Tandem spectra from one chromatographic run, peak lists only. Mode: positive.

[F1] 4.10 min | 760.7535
140.066 34
169.128 44
185.086 34
197.123 73
202.113 35
227.097 44
230.106 56
296.189 100
342.173 37
395.256 39
409.200 34
537.293 36
583.310 49
606.348 36

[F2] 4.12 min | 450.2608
86.094 40
101.067 23
120.076 100
130.061 46
159.086 27
166.082 33
199.102 42
199.174 32
217.128 62
227.095 66
245.121 55
270.116 22
315.138 22
355.225 24

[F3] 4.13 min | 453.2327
86.094 17
120.076 100
121.080 13
130.060 18
143.112 14
159.085 14
166.081 43
199.102 39
217.127 78
218.130 14
227.096 67
245.121 58
326.164 21
374.163 12

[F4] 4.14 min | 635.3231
86.094 7
136.071 100
137.074 8
175.114 10
193.093 5
221.084 5
249.152 46
250.156 9
271.168 4
277.148 17
288.195 4
334.167 20
371.184 6
529.334 8

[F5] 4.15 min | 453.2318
70.063 15
72.079 17
120.076 100
121.080 13
143.115 15
166.080 48
169.092 18
171.108 16
199.099 37
217.127 78
227.095 94
245.122 51
268.156 12
326.162 27

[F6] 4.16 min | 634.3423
86.094 9
136.070 100
137.075 10
175.112 8
193.091 4
221.084 5
249.152 49
250.154 7
258.102 5
277.148 19
278.151 5
334.168 18
371.182 6
529.332 7

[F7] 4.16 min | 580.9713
120.076 100
121.079 10
129.098 18
169.091 9
199.102 11
217.126 30
219.142 16
227.097 25
245.122 13
267.142 48
268.148 9
295.136 28
326.161 11
516.778 9

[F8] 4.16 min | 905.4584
217.127 17
227.096 47
245.121 17
268.159 18
326.163 47
441.296 19
471.213 20
491.239 100
492.243 26
570.281 18
735.356 63
736.359 32
850.453 19
905.461 41

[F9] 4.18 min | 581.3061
120.076 100
129.097 23
140.067 26
141.095 17
169.127 20
186.120 19
197.122 20
199.102 17
217.126 39
219.142 17
227.096 33
245.124 21
267.141 51
295.137 36

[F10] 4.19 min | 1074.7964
173.086 30
199.102 25
203.079 36
233.143 100
304.177 32
316.159 23
369.170 26
698.345 35
797.913 23
798.417 33
860.104 45
860.443 49
860.775 38
861.115 25

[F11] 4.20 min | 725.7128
86.093 47
101.065 31
131.112 23
136.069 51
159.087 71
183.144 38
242.143 100
249.152 30
315.134 50
386.694 27
399.161 37
405.205 60
489.252 35
527.216 25

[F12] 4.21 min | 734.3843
166.048 66
169.128 36
197.123 77
227.097 46
265.114 52
296.189 100
297.192 24
326.163 28
342.172 29
395.256 27
455.253 23
491.206 100
492.207 29
583.311 54

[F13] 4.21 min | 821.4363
115.083 12
143.112 11
198.118 20
226.112 56
322.182 14
355.152 52
454.219 21
662.390 9
727.870 8
728.370 11
736.382 100
736.884 84
737.390 39
821.446 9

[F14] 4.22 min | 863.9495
70.064 10
86.093 12
120.077 10
147.071 17
201.118 16
244.122 100
245.122 21
295.135 11
300.185 13
365.213 12
372.220 17
678.049 12
678.380 14
798.886 10

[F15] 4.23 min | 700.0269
120.077 100
169.091 12
199.102 11
217.127 35
227.096 28
245.121 16
267.142 86
268.147 16
295.136 59
296.141 11
326.163 16
394.204 15
694.861 17
695.362 12

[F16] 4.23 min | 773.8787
227.096 61
264.115 75
345.151 71
351.195 62
375.161 79
393.172 76
403.156 61
421.167 59
472.213 55
676.353 92
731.859 78
732.360 79
746.863 99
747.366 100

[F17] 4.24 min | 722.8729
101.067 16
130.060 16
159.086 100
204.105 13
226.108 11
231.164 18
298.111 18
315.136 33
355.154 11
454.216 11
492.200 23
575.265 14
605.281 22
718.360 15

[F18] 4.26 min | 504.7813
86.094 15
101.067 7
132.097 8
136.071 100
137.075 10
183.143 40
211.137 26
228.163 7
249.153 27
264.126 9
277.147 9
339.194 42
340.197 9
502.255 10

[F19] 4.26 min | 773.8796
120.076 48
227.095 31
267.142 77
295.136 100
326.163 30
345.151 29
351.193 25
393.174 27
394.204 47
473.263 32
676.354 25
731.858 27
746.863 25
747.368 28

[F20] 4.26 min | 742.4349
155.076 55
183.144 71
211.137 86
231.164 30
284.132 21
302.142 26
324.219 44
399.194 29
441.297 100
442.301 21
484.282 28
512.276 34
625.358 39
742.436 55

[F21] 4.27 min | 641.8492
101.067 20
130.060 33
159.086 100
160.089 13
204.107 17
231.164 23
256.122 15
297.147 30
298.110 20
315.136 24
384.179 64
497.261 52
498.265 14
610.344 29

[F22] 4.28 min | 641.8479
101.067 18
130.060 32
159.086 100
204.107 14
231.163 20
256.120 14
297.148 30
298.111 20
315.136 19
384.179 57
385.181 14
497.260 45
498.263 13
610.343 23

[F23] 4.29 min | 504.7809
86.093 41
119.043 9
120.076 100
136.072 83
137.073 8
183.143 31
199.173 13
233.158 73
245.181 15
249.150 17
261.151 39
262.159 10
307.136 28
339.194 27

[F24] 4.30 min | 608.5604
84.044 18
86.094 37
110.068 19
120.076 16
129.059 16
132.097 19
136.071 100
178.129 15
181.089 19
223.149 67
251.142 25
317.140 15
361.190 27
606.295 16

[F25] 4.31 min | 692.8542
120.076 84
204.128 11
217.127 18
227.096 28
245.121 16
267.142 100
268.145 20
295.136 94
296.139 19
326.163 30
351.194 18
394.203 29
676.352 41
677.355 17

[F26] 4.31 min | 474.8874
103.051 8
120.076 100
121.078 14
129.099 9
219.142 7
326.137 8
358.151 8
360.157 16
360.654 9
399.669 25
400.173 10
413.665 7
422.678 9
473.202 52

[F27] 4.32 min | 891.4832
136.071 67
169.128 19
181.091 45
197.121 22
211.137 21
275.093 22
292.121 100
293.125 25
342.229 39
421.161 62
617.283 16
681.401 30
681.904 28
891.483 62

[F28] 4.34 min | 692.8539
120.076 95
204.127 12
217.127 18
227.095 33
245.122 19
267.141 100
268.146 21
295.136 97
296.139 23
326.162 29
351.194 17
394.202 26
676.353 34
677.355 15

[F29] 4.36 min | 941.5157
136.070 28
181.091 18
231.163 11
292.121 57
421.161 48
441.296 20
730.361 16
730.936 16
731.437 13
825.935 16
826.437 14
882.477 13
882.977 13
941.516 100

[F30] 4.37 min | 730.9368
169.128 100
197.122 71
211.137 18
231.163 22
310.203 18
510.793 29
511.293 16
559.316 30
559.818 21
615.856 35
616.358 30
672.398 16
672.898 15
730.936 41

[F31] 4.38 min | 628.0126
70.064 13
86.094 32
136.070 100
169.128 27
181.091 54
183.143 16
197.122 20
231.163 37
258.100 12
275.095 16
292.121 76
293.123 15
421.162 37
422.165 9

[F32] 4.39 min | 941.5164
136.071 41
181.091 26
211.137 14
231.163 15
292.121 76
421.162 60
441.296 25
617.279 14
730.361 19
730.937 20
731.439 17
825.936 18
826.437 16
941.517 100

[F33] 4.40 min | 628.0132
70.063 12
86.093 31
118.082 11
136.070 100
169.127 29
181.091 54
183.144 16
197.123 22
231.163 33
258.101 12
275.094 17
292.121 78
293.125 11
421.162 37

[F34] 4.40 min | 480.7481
70.063 13
119.045 12
126.016 10
136.070 100
137.074 9
169.126 12
181.090 28
292.119 20
352.654 6
421.160 7
457.723 16
458.221 7
462.253 6
464.275 7

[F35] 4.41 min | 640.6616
91.050 5
136.070 100
137.074 11
147.036 7
169.128 13
181.090 36
197.121 7
258.098 5
264.127 5
275.095 7
292.120 17
462.254 7
554.232 20
595.311 5

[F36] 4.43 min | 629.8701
70.063 37
86.093 49
110.068 34
136.071 100
169.127 36
181.091 62
183.144 97
211.137 64
229.111 32
292.122 70
342.230 66
343.151 60
565.298 46
593.292 63

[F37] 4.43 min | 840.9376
197.122 32
227.096 91
296.190 54
326.161 67
342.171 30
395.255 37
455.254 33
475.214 100
525.290 40
583.311 87
584.317 33
606.348 30
624.357 84
625.363 31

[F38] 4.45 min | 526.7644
120.076 100
121.080 10
166.080 29
169.091 16
199.101 20
217.127 44
219.142 34
227.095 46
245.121 33
247.137 23
316.157 10
318.172 11
326.162 12
471.213 13

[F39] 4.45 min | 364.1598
72.079 3
103.050 22
120.076 100
121.079 9
222.094 5
235.083 4
262.117 6
284.128 4
285.119 8
301.076 5
326.136 35
340.132 5
341.137 4
349.139 5

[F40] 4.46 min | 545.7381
120.076 63
187.100 12
335.149 23
358.155 31
358.657 13
399.668 100
400.172 52
400.674 16
413.665 41
422.671 28
423.169 18
472.203 35
472.708 24
545.740 32

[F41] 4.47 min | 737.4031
70.064 12
110.067 16
183.143 76
189.080 17
211.138 62
217.075 41
245.179 25
251.142 12
316.142 16
342.230 100
343.233 24
615.317 18
615.818 12
672.305 13

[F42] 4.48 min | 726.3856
136.069 22
169.127 32
197.122 65
199.101 33
217.125 22
227.095 100
296.190 62
326.163 31
342.173 32
395.253 32
455.258 32
475.214 47
583.310 57
584.313 21

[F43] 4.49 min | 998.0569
136.071 42
169.127 35
197.122 43
211.138 33
249.153 30
258.099 61
277.147 41
300.187 30
405.203 96
441.296 55
534.244 82
843.443 37
882.963 36
998.059 100

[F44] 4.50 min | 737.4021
70.062 19
136.071 25
169.127 19
171.070 20
183.143 96
197.122 19
211.137 73
217.075 55
219.072 24
245.178 24
251.144 17
342.229 100
461.723 19
615.316 21

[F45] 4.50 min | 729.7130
136.071 100
169.128 40
171.071 32
183.142 33
197.122 37
219.072 56
339.193 56
369.227 32
410.230 52
411.229 31
428.252 70
541.334 68
557.299 37
670.376 34

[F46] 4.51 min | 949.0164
136.071 52
169.127 33
197.122 50
211.138 27
231.162 32
279.125 83
307.120 100
310.204 29
436.160 62
441.294 47
731.438 33
745.361 31
889.974 27
949.017 80

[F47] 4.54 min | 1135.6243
305.179 24
307.194 39
317.177 26
335.186 36
441.295 46
498.249 19
601.321 100
602.323 31
626.304 21
725.334 24
755.347 50
1108.107 40
1108.606 45
1109.104 31

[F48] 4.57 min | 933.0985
136.071 38
173.122 39
197.121 54
201.116 83
296.188 54
300.183 100
340.153 60
537.293 43
635.840 50
636.345 33
638.337 42
828.447 80
828.944 54
829.451 50

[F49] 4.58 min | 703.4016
86.094 86
136.070 100
169.128 34
181.092 37
183.143 27
197.122 26
199.174 84
227.169 86
231.163 84
258.100 31
292.122 92
390.228 26
421.162 52
647.325 48

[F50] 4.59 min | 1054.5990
136.071 20
199.174 18
227.168 28
258.101 14
292.121 31
390.230 14
421.162 31
441.296 25
518.286 20
534.244 15
647.327 54
648.329 20
939.519 12
1054.599 100

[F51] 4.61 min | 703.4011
86.093 71
136.070 100
169.127 31
181.090 30
183.143 34
197.121 27
199.174 86
211.137 25
227.169 77
231.162 68
258.100 34
292.122 80
421.161 48
647.325 44

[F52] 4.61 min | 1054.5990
136.070 45
199.174 25
227.168 50
258.101 23
292.121 58
390.229 21
405.202 20
421.161 45
428.205 18
441.296 33
518.286 31
647.326 76
648.330 27
1054.597 100

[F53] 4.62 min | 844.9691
136.071 41
183.142 53
187.138 100
197.123 22
211.137 40
215.132 51
226.112 22
296.189 28
340.152 31
342.229 87
583.308 24
828.445 48
828.946 36
829.449 24

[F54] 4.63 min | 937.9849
120.075 50
201.117 51
205.090 41
292.121 57
296.189 37
300.182 61
420.178 47
583.309 35
635.838 100
636.341 55
743.393 50
836.449 48
836.944 35
937.985 47

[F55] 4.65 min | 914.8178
226.112 31
227.095 68
296.189 24
326.162 53
340.151 47
342.171 28
453.234 47
455.252 28
475.211 97
583.310 100
584.313 27
638.336 36
653.346 70
654.354 31

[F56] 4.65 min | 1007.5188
197.123 41
227.095 46
296.189 66
308.189 33
326.162 43
340.150 61
395.253 35
455.254 37
475.209 81
537.287 35
583.310 100
584.313 38
638.333 66
828.944 32

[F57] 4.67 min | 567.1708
150.050 9
192.095 84
193.098 11
206.111 48
207.119 100
208.125 33
209.126 6
213.992 8
229.028 11
238.083 6
259.997 17
283.080 14
316.060 6
318.075 6

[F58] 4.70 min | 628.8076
120.076 100
121.079 12
199.104 16
217.130 14
223.102 37
227.097 37
245.122 20
267.142 27
268.146 13
295.135 37
326.164 15
394.202 16
465.236 10
471.214 13

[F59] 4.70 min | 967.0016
136.071 32
197.123 29
217.127 35
227.095 79
235.137 33
245.122 29
296.189 38
326.163 49
340.154 38
342.173 30
455.252 40
475.210 73
583.311 100
638.338 46

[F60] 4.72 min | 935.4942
136.070 75
143.112 99
169.128 65
197.122 66
201.117 54
231.163 100
233.121 74
261.116 51
657.306 69
657.808 51
730.839 66
787.378 72
843.918 52
844.420 54

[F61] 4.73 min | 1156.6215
201.117 51
226.111 41
300.183 98
340.153 100
453.234 58
463.245 44
638.336 47
828.445 70
828.949 56
896.828 66
897.159 45
968.001 43
968.504 54
1032.587 50

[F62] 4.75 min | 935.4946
86.093 60
136.070 77
143.113 100
169.128 71
197.123 57
231.163 96
233.122 90
261.115 64
292.122 51
657.307 77
730.838 63
787.376 75
787.882 50
843.917 50

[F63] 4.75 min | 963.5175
86.094 55
136.071 94
166.047 52
169.125 72
183.143 50
197.122 76
231.163 92
299.200 61
340.154 71
441.299 52
491.207 78
583.310 100
928.479 65
928.983 61

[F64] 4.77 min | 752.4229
86.093 39
120.077 31
136.070 25
169.128 22
183.143 19
211.138 19
231.163 67
233.157 67
258.101 16
261.152 100
262.155 17
292.122 26
374.235 42
421.161 21

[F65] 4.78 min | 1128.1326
233.158 18
261.152 55
292.121 15
374.235 50
375.238 11
405.203 15
421.161 17
441.297 29
509.299 11
537.297 16
665.351 16
794.392 47
795.397 21
1128.131 100

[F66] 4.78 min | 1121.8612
136.070 44
169.128 48
197.122 52
231.164 50
261.152 90
292.121 55
310.204 46
374.235 89
421.162 54
441.297 94
601.321 100
730.938 61
731.442 46
794.392 75

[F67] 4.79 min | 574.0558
86.094 20
120.076 100
136.070 50
169.127 10
233.157 49
234.162 11
249.152 15
261.151 51
292.116 14
355.252 11
358.188 10
374.238 15
447.234 12
465.242 22

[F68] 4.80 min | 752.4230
70.063 20
86.094 64
120.076 29
136.071 34
169.128 28
183.143 20
231.163 71
233.157 69
261.152 100
262.155 27
292.120 27
374.236 54
405.204 21
421.161 21

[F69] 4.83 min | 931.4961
136.071 53
143.113 88
169.128 46
231.163 100
233.121 72
261.115 48
292.121 46
613.789 51
649.310 100
649.810 71
722.840 61
723.340 47
779.382 57
779.881 49

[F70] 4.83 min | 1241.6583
441.296 77
649.307 66
730.938 70
731.439 60
734.358 66
807.891 64
864.432 76
864.935 67
920.973 60
921.475 64
1131.050 77
1131.552 96
1151.670 82
1241.658 100

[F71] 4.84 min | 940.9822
86.094 29
136.070 46
143.112 93
169.127 40
171.107 42
183.142 37
197.123 34
231.164 37
233.121 100
261.116 51
292.121 30
649.312 29
649.807 27
940.981 36

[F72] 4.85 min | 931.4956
86.094 48
136.071 62
143.113 100
169.128 60
231.163 97
233.122 77
261.116 57
613.789 61
649.308 99
649.810 66
722.839 62
723.341 49
779.382 59
779.881 51

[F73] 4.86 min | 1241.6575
441.297 93
649.308 85
730.938 80
731.439 66
734.358 76
807.890 73
864.433 92
864.935 84
920.973 69
921.476 68
1131.052 80
1131.553 100
1151.670 90
1241.654 80

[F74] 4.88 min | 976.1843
136.071 76
169.128 57
182.039 70
183.143 73
231.163 100
263.062 100
292.121 57
339.195 65
441.297 69
473.196 65
672.288 64
730.938 60
819.354 56
932.435 66

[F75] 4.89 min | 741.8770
70.064 17
86.094 36
120.077 35
136.071 35
171.071 39
182.038 100
183.142 50
211.137 18
231.163 33
246.035 17
263.063 41
339.193 31
410.230 23
672.290 24

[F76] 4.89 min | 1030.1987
136.071 83
169.127 51
197.122 60
231.163 57
258.100 68
292.120 79
371.081 55
421.161 93
441.297 79
577.272 52
730.939 100
731.439 65
780.310 63
927.372 49

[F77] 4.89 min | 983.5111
136.070 29
169.127 31
171.070 31
182.039 81
183.143 68
211.137 32
231.163 51
246.036 32
263.062 100
339.195 41
441.297 32
445.202 24
473.195 32
983.506 26

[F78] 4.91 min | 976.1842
136.071 66
169.128 55
182.038 59
183.143 72
197.122 53
211.137 49
231.163 80
263.062 100
292.121 57
339.194 65
421.162 52
441.297 62
473.196 60
672.289 55

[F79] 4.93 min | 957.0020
150.053 32
226.110 33
227.096 96
245.121 32
249.120 29
326.162 37
340.152 76
453.233 35
455.253 31
475.211 82
476.213 28
583.307 100
584.313 39
638.339 41

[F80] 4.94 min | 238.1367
91.051 4
109.061 10
109.096 5
121.083 4
135.098 6
136.107 34
137.090 8
148.070 21
149.076 5
150.123 8
162.085 4
178.117 100
179.121 12
238.135 8

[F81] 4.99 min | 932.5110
136.071 91
169.127 75
183.143 39
197.122 63
211.137 51
231.164 100
292.122 53
441.297 48
667.829 47
730.939 45
731.438 49
801.416 46
914.496 70
915.505 37

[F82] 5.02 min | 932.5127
86.094 46
136.071 100
169.128 71
183.143 56
197.123 58
211.137 47
231.164 59
258.099 37
292.121 40
339.193 65
410.233 43
615.857 36
801.414 44
914.496 47

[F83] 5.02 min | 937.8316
136.070 78
169.128 65
183.143 64
197.122 76
211.138 66
219.074 61
292.122 49
339.195 91
342.230 100
410.229 49
656.296 58
670.376 55
681.405 89
681.905 64

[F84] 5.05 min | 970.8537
136.071 43
183.143 46
211.138 51
219.073 45
231.163 100
339.194 87
344.119 45
410.231 46
441.298 56
656.294 58
670.379 47
730.938 43
803.360 43
916.442 46

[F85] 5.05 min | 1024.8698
136.071 83
169.128 60
197.123 60
231.163 89
258.102 75
292.122 80
339.194 68
355.088 71
421.163 92
441.297 100
730.940 82
731.440 65
764.315 79
911.378 57

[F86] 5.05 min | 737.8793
70.063 14
86.093 24
136.071 35
171.071 84
183.144 53
211.138 26
219.073 100
231.163 29
247.066 17
339.194 26
410.229 21
557.296 16
607.289 15
670.380 15

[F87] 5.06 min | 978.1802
171.071 44
183.143 84
211.138 60
219.073 100
231.163 93
247.067 51
339.195 95
344.118 63
410.230 44
441.297 45
895.822 48
896.159 76
896.492 63
896.827 40

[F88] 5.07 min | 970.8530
136.071 47
169.128 45
183.143 52
211.138 57
219.073 48
231.163 100
339.194 93
344.119 50
410.231 48
441.297 59
656.294 63
670.378 49
803.359 43
916.442 48

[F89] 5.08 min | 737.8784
70.064 12
86.094 26
120.076 12
136.071 34
171.070 77
183.143 50
211.137 20
219.073 100
231.163 26
247.067 18
339.193 30
410.229 23
607.286 14
670.378 13

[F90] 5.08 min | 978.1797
171.071 40
183.143 80
211.137 64
219.073 100
231.164 98
247.067 45
339.194 93
344.118 57
410.231 37
441.297 52
656.295 36
895.824 44
896.158 75
896.494 58

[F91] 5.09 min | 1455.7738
339.194 40
410.230 20
441.297 32
585.259 17
656.294 45
803.359 39
916.441 45
917.445 22
1029.522 48
1030.528 25
1151.670 28
1152.672 18
1192.582 20
1455.774 100

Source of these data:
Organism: Mus musculus
MS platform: impact
Method: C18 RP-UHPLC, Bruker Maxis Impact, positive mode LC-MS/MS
